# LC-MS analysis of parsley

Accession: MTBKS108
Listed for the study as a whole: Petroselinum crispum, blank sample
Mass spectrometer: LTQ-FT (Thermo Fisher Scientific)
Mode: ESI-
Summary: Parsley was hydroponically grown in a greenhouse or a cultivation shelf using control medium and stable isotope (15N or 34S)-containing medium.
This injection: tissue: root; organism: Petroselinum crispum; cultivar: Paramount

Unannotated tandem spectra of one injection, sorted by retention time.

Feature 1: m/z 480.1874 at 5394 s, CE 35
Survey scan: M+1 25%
25-100%: [174.998 / 293.290 / 325.864 / 398.921 / 417.110 / 433.530 / 434.436 / 435.498 / 461.507 / 463.417]
5-25%: [224.189 / 225.023 / 269.079 / 332.359 / 335.193 / 356.966 / 368.302 / 373.047 / 393.175 / 395.907 / 438.252 / 443.512 / 445.115 / 448.511 / 449.457 / 451.268 / 462.459 / 464.509]

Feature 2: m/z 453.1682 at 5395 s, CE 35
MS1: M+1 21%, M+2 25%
25-100%: [174.980 / 407.373 / 417.186]
5-25%: [299.186 / 313.198 / 325.361 / 339.173 / 355.229 / 357.173 / 399.306 / 435.165]

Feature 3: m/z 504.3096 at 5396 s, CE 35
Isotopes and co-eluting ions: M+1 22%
25-100%: [307.331]

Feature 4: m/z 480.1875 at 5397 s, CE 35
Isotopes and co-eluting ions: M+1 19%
25-100%: [433.507 / 434.419 / 436.222 / 443.442 / 447.217 / 461.242 / 462.268]
5-25%: [165.178 / 202.084 / 210.872 / 240.977 / 281.155 / 282.293 / 328.135 / 338.980 / 361.317 / 372.369 / 392.356 / 393.139 / 399.711 / 417.123 / 432.686 / 444.511 / 449.374 / 450.993 / 463.535 / 464.393 / 465.344]

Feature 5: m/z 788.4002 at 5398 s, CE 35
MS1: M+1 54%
25-100%: [417.257 / 456.355 / 457.373 / 458.348 / 742.474 / 744.295]
5-25%: [253.983 / 297.363 / 299.323 / 311.289 / 323.304 / 325.276 / 326.056 / 339.196 / 357.311 / 370.361 / 398.329 / 399.415 / 416.444 / 455.348 / 463.036 / 502.324 / 634.359 / 658.422 / 726.376 / 752.853 / 769.366 / 780.954]

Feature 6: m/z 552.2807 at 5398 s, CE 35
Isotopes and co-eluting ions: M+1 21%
25-100%: [180.099 / 221.793 / 370.147 / 454.127 / 456.138 / 464.060 / 479.186 / 506.103 / 507.185 / 508.298 / 509.567 / 534.033 / 535.390]
5-25%: [258.941 / 297.172 / 504.210 / 515.851 / 521.805]

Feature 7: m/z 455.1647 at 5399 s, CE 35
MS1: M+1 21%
25-100%: [175.070 / 399.253 / 408.421 / 409.411 / 417.255]
5-25%: [299.238 / 313.307 / 325.372 / 327.197 / 339.242 / 355.340 / 357.214 / 381.184 / 411.073 / 419.404 / 435.833 / 437.103]
0-5%: [397.305]

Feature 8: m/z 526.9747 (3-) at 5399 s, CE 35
25-100%: [443.105 / 463.137 / 509.379]
5-25%: [303.745 / 324.147 / 429.169 / 445.071 / 466.254 / 480.004 / 480.623 / 483.489 / 484.162 / 513.244]
0-5%: [272.828 / 482.425]

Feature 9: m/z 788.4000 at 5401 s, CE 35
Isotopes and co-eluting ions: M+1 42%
25-100%: [370.388 / 455.886 / 457.200 / 458.262 / 742.220 / 770.489]
5-25%: [299.210 / 337.221 / 339.282 / 417.328 / 430.146 / 522.190 / 523.587 / 590.439 / 625.872 / 665.201 / 671.016 / 701.913 / 719.353 / 726.470 / 732.324 / 742.960 / 744.666 / 749.720 / 750.773 / 751.655 / 758.471]
0-5%: [359.230]

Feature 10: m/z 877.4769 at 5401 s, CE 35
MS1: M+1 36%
25-100%: [252.042 / 278.234 / 506.277 / 603.418 / 630.530 / 718.657 / 741.050 / 779.679 / 793.075 / 813.391 / 827.987 / 830.468 / 832.908 / 833.886 / 845.543 / 855.476 / 859.007 / 859.610]
5-25%: [510.178 / 549.277 / 595.548 / 639.947 / 701.534 / 725.938 / 738.962 / 763.792 / 810.510 / 831.360]

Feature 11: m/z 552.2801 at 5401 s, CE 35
25-100%: [180.032 / 221.883 / 293.223 / 456.311 / 492.362 / 506.427 / 507.271 / 508.457 / 533.745 / 535.082 / 535.748 / 543.253]
5-25%: [282.331 / 290.111 / 295.186 / 308.368 / 370.267 / 395.357 / 398.444 / 426.317 / 436.313 / 462.550 / 472.883 / 476.175 / 478.240 / 489.750 / 490.527 / 516.624]

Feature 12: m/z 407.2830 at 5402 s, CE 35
25-100%: [389.361]
5-25%: [343.321]

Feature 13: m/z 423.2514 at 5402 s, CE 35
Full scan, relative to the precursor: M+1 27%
25-100%: [185.020 / 354.843 / 405.246]
5-25%: [153.129 / 167.133 / 205.169 / 243.253 / 270.286 / 317.395 / 321.219 / 323.713 / 332.805 / 335.371 / 341.281 / 346.318 / 349.296 / 350.905 / 363.253 / 376.811 / 377.447 / 378.872 / 391.335 / 395.376 / 408.310]
0-5%: [244.103]

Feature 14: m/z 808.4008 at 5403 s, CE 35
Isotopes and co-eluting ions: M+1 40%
25-100%: [272.041 / 308.031 / 498.378 / 584.571 / 677.449 / 707.437 / 728.503 / 745.472 / 754.630 / 760.398 / 761.578 / 762.295 / 763.634 / 764.450 / 790.608]
5-25%: [440.522 / 467.292 / 478.068 / 505.414 / 528.375 / 538.101 / 556.876 / 612.395 / 637.982 / 654.421 / 655.453 / 683.643 / 740.557]

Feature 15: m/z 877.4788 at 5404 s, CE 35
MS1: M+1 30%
25-100%: [426.324 / 528.250 / 546.384 / 582.139 / 621.391 / 679.552 / 735.690 / 781.708 / 813.039 / 813.969 / 823.612 / 830.847 / 831.539 / 840.890 / 858.510 / 863.333]
5-25%: [429.474 / 543.325 / 547.646 / 619.275 / 642.408 / 659.241 / 792.965 / 833.194 / 833.853 / 849.835 / 861.650 / 872.357]

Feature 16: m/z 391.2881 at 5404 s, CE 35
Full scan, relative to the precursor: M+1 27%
25-100%: [345.165 / 373.413]
5-25%: [327.396 / 337.083 / 346.953 / 375.417]
0-5%: [319.281]

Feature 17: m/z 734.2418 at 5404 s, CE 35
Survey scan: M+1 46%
25-100%: [412.125 / 492.049 / 654.352 / 672.428 / 716.221]
5-25%: [354.349 / 426.348 / 438.281 / 463.102 / 481.442 / 524.411 / 558.317 / 570.557 / 594.264 / 606.377 / 608.673 / 610.360 / 626.211 / 644.758 / 655.531 / 686.376 / 689.665 / 697.612 / 698.322 / 715.557]
0-5%: [578.804 / 612.791 / 630.346]

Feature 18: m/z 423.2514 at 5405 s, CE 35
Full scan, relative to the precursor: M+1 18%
25-100%: [185.083 / 327.381 / 377.310 / 379.435 / 391.256 / 405.234]
5-25%: [166.874 / 169.016 / 205.905 / 239.129 / 291.355 / 293.022 / 297.028 / 302.995 / 309.117 / 318.917 / 325.278 / 338.384 / 351.385 / 353.437 / 359.202 / 363.303 / 399.955 / 407.969]
0-5%: [317.718]

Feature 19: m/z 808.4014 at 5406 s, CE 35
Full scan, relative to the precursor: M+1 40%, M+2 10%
25-100%: [254.215 / 761.012 / 763.685 / 764.578 / 789.465 / 790.327]
5-25%: [308.129 / 317.746 / 350.352 / 353.135 / 367.157 / 461.429 / 493.557 / 495.311 / 527.427 / 535.620 / 630.496 / 635.294 / 655.315 / 680.350 / 696.569 / 732.381 / 745.734 / 761.963 / 762.610 / 765.292 / 773.935 / 791.104]

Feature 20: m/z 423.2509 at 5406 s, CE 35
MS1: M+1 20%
25-100%: [255.249]

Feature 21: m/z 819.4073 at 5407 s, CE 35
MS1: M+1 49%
25-100%: [434.319 / 559.308 / 577.339 / 579.466 / 621.245 / 665.419 / 713.628 / 772.687 / 775.310]
5-25%: [236.192 / 375.211 / 387.319 / 457.341 / 477.414 / 493.376 / 503.548 / 517.685 / 519.320 / 521.431 / 529.360 / 547.224 / 561.403 / 578.343 / 623.303 / 655.245 / 674.362 / 695.720 / 801.238]

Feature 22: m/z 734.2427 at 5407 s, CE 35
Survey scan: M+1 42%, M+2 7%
25-100%: [492.201 / 610.169 / 654.113 / 672.308 / 690.465 / 716.181]
5-25%: [412.211 / 438.207 / 458.189 / 462.241 / 481.516 / 490.301 / 582.523 / 618.822 / 628.430 / 633.279 / 646.403 / 653.248 / 654.773 / 659.105 / 686.396 / 698.135 / 718.696 / 719.539]
0-5%: [374.324 / 546.230 / 604.858 / 673.188]

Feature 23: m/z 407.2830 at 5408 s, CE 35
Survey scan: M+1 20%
25-100%: [389.387]
5-25%: [343.354]

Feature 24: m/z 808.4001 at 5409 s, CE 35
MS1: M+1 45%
25-100%: [308.086 / 509.424 / 533.097 / 646.259 / 761.498 / 764.513 / 772.334 / 789.894 / 790.793]
5-25%: [280.351 / 290.246 / 394.439 / 466.521 / 477.161 / 478.165 / 514.951 / 517.444 / 525.393 / 548.669 / 600.791 / 626.338 / 633.643 / 640.415 / 642.251 / 663.656 / 689.521 / 728.785 / 774.335]

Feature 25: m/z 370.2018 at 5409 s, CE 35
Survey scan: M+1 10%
25-100%: [180.055 / 326.242 / 352.350]
5-25%: [189.071 / 206.099 / 207.150 / 231.089 / 257.182 / 271.091 / 286.215 / 298.307 / 316.360 / 324.185 / 351.193 / 353.386 / 355.201]
0-5%: [226.089 / 309.344 / 310.196 / 333.847 / 342.102 / 350.328]

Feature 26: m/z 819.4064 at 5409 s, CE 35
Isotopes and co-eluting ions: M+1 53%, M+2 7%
25-100%: [603.455 / 621.319 / 665.324 / 713.575 / 775.463 / 801.217]
5-25%: [305.327 / 393.439 / 411.368 / 475.517 / 488.482 / 503.457 / 521.155 / 559.588 / 561.504 / 570.359 / 577.137 / 579.537 / 623.450 / 629.528 / 659.562 / 671.575 / 674.395 / 683.453 / 731.464 / 757.534 / 772.532 / 773.310]

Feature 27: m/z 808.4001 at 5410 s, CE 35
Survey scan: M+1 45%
25-100%: [308.102 / 478.416 / 601.555 / 656.533 / 692.998 / 749.319 / 762.407 / 763.142 / 764.580 / 765.616 / 773.460 / 790.539]
5-25%: [254.112 / 271.885 / 321.825 / 365.000 / 446.412 / 466.168 / 583.037 / 604.342 / 635.357 / 642.784 / 667.694 / 710.224 / 711.528 / 729.654 / 737.620 / 769.608]

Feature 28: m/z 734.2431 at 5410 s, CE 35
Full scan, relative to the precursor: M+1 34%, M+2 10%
25-100%: [412.216 / 492.129 / 654.382 / 672.408 / 690.439 / 715.735]
5-25%: [299.189 / 341.304 / 405.292 / 473.986 / 482.573 / 507.352 / 523.028 / 540.143 / 545.518 / 584.318 / 591.590 / 610.411 / 624.228 / 645.847 / 662.759 / 686.398 / 687.361 / 688.341 / 706.597 / 708.564 / 716.573 / 719.740]

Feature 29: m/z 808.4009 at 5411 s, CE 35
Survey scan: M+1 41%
25-100%: [254.127 / 308.073 / 401.490 / 684.410 / 706.713 / 711.654 / 763.532 / 765.456 / 790.382 / 791.466]
5-25%: [404.142 / 418.726 / 443.341 / 459.488 / 478.153 / 499.703 / 522.113 / 538.367 / 548.240 / 551.721 / 557.298 / 609.596 / 621.327 / 729.612 / 740.910 / 745.271 / 754.151 / 794.244]

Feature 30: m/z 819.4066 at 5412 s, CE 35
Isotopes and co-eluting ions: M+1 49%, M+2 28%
25-100%: [503.493 / 665.299 / 713.436 / 757.154 / 772.596 / 773.627 / 775.434]
5-25%: [249.078 / 405.180 / 472.357 / 475.454 / 485.492 / 517.722 / 521.401 / 530.416 / 547.460 / 561.155 / 579.170 / 611.279 / 619.604 / 621.319 / 623.381 / 659.709 / 666.105 / 683.491 / 699.318 / 715.556 / 801.123]

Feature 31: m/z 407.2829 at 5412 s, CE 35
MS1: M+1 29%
25-100%: [389.355]
5-25%: [343.405]

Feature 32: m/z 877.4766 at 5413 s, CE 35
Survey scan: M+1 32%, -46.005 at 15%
25-100%: [415.512 / 568.956 / 677.218 / 746.184 / 793.362 / 810.958 / 813.009 / 857.006 / 865.213 / 869.409]
5-25%: [539.417 / 546.377 / 562.305 / 563.333 / 725.526 / 731.725 / 737.631 / 796.470 / 815.341 / 830.564 / 834.323 / 835.489 / 841.535 / 842.468 / 858.533 / 859.480 / 863.059 / 874.828]

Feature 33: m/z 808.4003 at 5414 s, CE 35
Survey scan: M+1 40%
25-100%: [478.540 / 550.862 / 557.224 / 606.550 / 643.437 / 666.851 / 680.427 / 721.241 / 729.620 / 755.437 / 763.034 / 763.689 / 765.502 / 790.574 / 791.547]
5-25%: [295.177 / 308.177 / 517.838 / 519.142 / 549.675 / 555.292 / 568.788 / 594.225 / 611.608 / 619.492 / 629.507 / 689.523 / 772.565]

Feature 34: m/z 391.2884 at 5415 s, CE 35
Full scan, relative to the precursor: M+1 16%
25-100%: [345.179 / 373.320]
5-25%: [337.286 / 347.343 / 375.393]

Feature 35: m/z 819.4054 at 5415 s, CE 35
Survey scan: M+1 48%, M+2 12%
25-100%: [503.584 / 531.434 / 578.827 / 580.572 / 665.266 / 666.293 / 714.620 / 774.562 / 776.103 / 801.647 / 802.450]
5-25%: [389.763 / 432.409 / 477.288 / 512.416 / 530.338 / 547.619 / 548.488 / 563.962 / 577.987 / 621.178 / 657.591 / 675.393 / 681.030 / 758.593 / 772.852 / 773.488 / 784.300]

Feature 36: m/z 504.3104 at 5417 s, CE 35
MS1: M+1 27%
25-100%: [307.320]

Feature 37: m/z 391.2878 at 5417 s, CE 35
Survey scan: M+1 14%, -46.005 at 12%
25-100%: [345.248 / 373.376]
5-25%: [337.253 / 347.305 / 372.329 / 375.288]
0-5%: [374.404]

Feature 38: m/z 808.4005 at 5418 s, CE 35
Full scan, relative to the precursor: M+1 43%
25-100%: [254.222 / 272.032 / 514.189 / 518.583 / 576.823 / 674.750 / 708.301 / 741.969 / 763.921 / 764.528 / 778.699 / 792.059]
5-25%: [461.469 / 462.975 / 475.716 / 547.704 / 644.709 / 647.535 / 699.179 / 704.370 / 720.531 / 724.324 / 729.282 / 735.545 / 750.420 / 767.609 / 773.320 / 792.672]

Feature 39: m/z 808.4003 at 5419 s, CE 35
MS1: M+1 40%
25-100%: [308.252 / 456.738 / 474.239 / 504.220 / 522.215 / 523.545 / 693.740 / 720.299 / 727.964 / 735.696 / 765.128 / 766.271]
5-25%: [272.891 / 343.078 / 345.988 / 417.273 / 419.670 / 466.441 / 673.620 / 709.324 / 711.789 / 713.921 / 730.415 / 738.409 / 749.094 / 774.033 / 778.553 / 792.876]

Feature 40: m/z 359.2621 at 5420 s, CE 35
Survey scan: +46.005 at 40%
25-100%: [341.314]

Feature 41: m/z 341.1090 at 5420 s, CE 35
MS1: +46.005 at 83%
25-100%: [178.995 / 323.342 / 325.271]
5-25%: [112.930 / 118.988 / 131.000 / 143.020 / 160.970 / 208.124 / 255.136 / 257.146 / 263.086 / 287.184 / 297.318 / 298.271 / 322.279 / 326.171]

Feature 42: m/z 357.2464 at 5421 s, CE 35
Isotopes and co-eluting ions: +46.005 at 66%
25-100%: [339.280]
5-25%: [257.095 / 297.226 / 299.319 / 313.203 / 323.323 / 341.236]
0-5%: [229.121 / 243.222 / 315.243]

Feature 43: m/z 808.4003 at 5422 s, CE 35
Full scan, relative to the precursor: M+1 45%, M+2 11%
25-100%: [575.647 / 596.201 / 659.375 / 720.368 / 763.829 / 764.549 / 765.724 / 767.756 / 774.251 / 775.012 / 792.184 / 792.858 / 793.462]
5-25%: [290.265 / 462.411 / 518.463 / 557.376 / 563.625 / 578.443 / 640.272 / 680.633 / 681.414 / 690.710 / 756.236 / 760.464 / 768.773 / 787.871 / 791.430]

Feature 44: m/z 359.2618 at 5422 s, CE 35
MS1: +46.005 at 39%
25-100%: [341.337]
0-5%: [340.730 / 343.246]

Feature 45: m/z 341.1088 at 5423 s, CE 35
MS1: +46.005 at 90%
25-100%: [179.026 / 297.330 / 322.320 / 323.347 / 325.281]
5-25%: [112.943 / 119.002 / 142.966 / 161.139 / 241.255 / 273.121 / 295.296 / 324.148]
0-5%: [101.001 / 269.167 / 272.336]

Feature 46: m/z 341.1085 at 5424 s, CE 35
25-100%: [178.922 / 297.354 / 323.321]
5-25%: [112.930 / 118.933 / 130.846 / 142.896 / 160.898 / 235.074 / 279.205 / 295.317 / 298.254 / 312.135 / 313.245]
0-5%: [197.029 / 281.176 / 285.058]

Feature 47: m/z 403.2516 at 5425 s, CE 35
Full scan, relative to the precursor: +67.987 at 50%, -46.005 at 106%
25-100%: [339.128 / 341.241 / 357.276 / 384.444 / 385.369 / 387.384]
5-25%: [153.196 / 154.928 / 167.146 / 176.937 / 191.125 / 235.872 / 286.037 / 315.077 / 316.259 / 321.231 / 328.184 / 345.152 / 346.319 / 359.239 / 362.823 / 366.725 / 369.403 / 373.410]
0-5%: [299.298 / 371.212 / 386.274]

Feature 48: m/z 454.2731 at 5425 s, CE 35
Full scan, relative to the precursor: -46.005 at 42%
25-100%: [408.394]
5-25%: [407.475]
0-5%: [435.980]

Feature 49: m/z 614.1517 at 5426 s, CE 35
25-100%: [334.307 / 341.205 / 352.652 / 445.339 / 451.202 / 494.492 / 496.484 / 525.623 / 554.424 / 567.609 / 568.420 / 569.215 / 576.531 / 595.357 / 597.388 / 599.586]
5-25%: [180.227 / 211.175 / 320.015 / 327.245 / 346.262 / 386.056 / 524.575 / 540.330 / 545.707 / 553.459 / 565.474 / 605.935]

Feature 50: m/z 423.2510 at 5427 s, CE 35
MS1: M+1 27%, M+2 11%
25-100%: [184.926 / 405.167]
5-25%: [298.065 / 310.255 / 376.006 / 377.148 / 378.965 / 380.044 / 387.047 / 414.164]
0-5%: [243.297 / 249.278 / 335.991 / 349.203]

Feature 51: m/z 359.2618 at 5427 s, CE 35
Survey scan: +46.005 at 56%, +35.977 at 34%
25-100%: [341.280]
